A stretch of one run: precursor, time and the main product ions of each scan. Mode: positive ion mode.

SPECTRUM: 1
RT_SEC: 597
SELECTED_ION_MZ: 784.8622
269.960   38 | 607.334   57 | 701.984   56 | 712.005   44 | 717.397   43
739.928   38 | 765.412   51 | 766.195   63 | 768.170   67 | 782.454   100

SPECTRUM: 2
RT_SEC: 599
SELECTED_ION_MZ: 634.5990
177.026   6 | 191.058   5 | 265.017   4 | 291.063   14 | 335.029   5
463.147   5 | 573.135   7 | 574.180   5 | 617.239   100 | 618.229   16

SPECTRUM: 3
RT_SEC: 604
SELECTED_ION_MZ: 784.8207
299.991   75 | 518.836   90 | 521.214   80 | 695.053   99 | 702.256   84
719.900   75 | 749.294   94 | 757.491   67 | 766.225   100 | 767.337   69

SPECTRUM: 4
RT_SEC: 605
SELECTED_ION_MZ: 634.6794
335.009   33 | 521.093   29 | 522.104   49 | 551.124   27 | 567.101   91
568.122   30 | 589.208   29 | 590.233   20 | 617.313   100 | 618.279   43

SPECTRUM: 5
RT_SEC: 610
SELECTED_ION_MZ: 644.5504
304.929   39 | 361.991   31 | 414.991   37 | 458.809   48 | 459.053   100
527.400   30 | 586.474   37 | 613.139   35 | 626.244   58 | 627.338   46

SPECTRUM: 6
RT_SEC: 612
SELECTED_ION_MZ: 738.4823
259.096   40 | 276.013   40 | 277.121   20 | 558.386   100 | 558.564   22
559.410   32 | 560.396   27 | 576.370   41 | 577.513   18 | 691.075   16

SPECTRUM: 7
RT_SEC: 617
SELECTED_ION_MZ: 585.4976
256.926   3 | 275.066   4 | 293.078   100 | 294.041   17 | 415.116   11
519.063   3 | 550.243   2 | 567.251   7 | 568.317   2

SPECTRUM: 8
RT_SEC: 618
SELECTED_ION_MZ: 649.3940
338.054   43 | 390.116   41 | 398.022   43 | 433.959   37 | 587.334   48
605.291   37 | 630.545   59 | 631.026   100 | 631.319   71 | 632.214   42

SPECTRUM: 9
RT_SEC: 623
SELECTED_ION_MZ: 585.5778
275.059   10 | 293.047   100 | 294.009   22 | 299.041   5 | 429.136   7
454.091   5 | 549.249   11 | 566.258   7 | 567.272   38 | 568.230   11

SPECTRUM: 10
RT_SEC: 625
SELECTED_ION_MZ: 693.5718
300.959   45 | 424.803   36 | 507.054   42 | 543.089   87 | 548.459   39
552.371   100 | 595.876   35 | 611.840   46 | 633.195   41 | 675.191   69

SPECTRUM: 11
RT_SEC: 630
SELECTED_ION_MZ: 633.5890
324.209   6 | 341.111   7 | 378.948   7 | 404.999   100 | 405.929   10
511.991   6 | 525.366   7 | 550.034   8 | 565.113   10 | 615.423   6

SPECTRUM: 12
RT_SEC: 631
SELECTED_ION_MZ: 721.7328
449.042   14 | 450.036   9 | 493.060   100 | 494.024   26 | 495.023   10
535.085   6 | 633.320   16 | 640.323   7 | 659.995   9 | 703.391   6

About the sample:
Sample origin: Fungi
MS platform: amaZon X
Preparation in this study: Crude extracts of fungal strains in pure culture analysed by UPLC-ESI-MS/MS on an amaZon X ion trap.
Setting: root endosphere isolate
Material: crude extract of pure fungal culture
Method: UPLC-ESI-MS/MS, amaZon X
Study: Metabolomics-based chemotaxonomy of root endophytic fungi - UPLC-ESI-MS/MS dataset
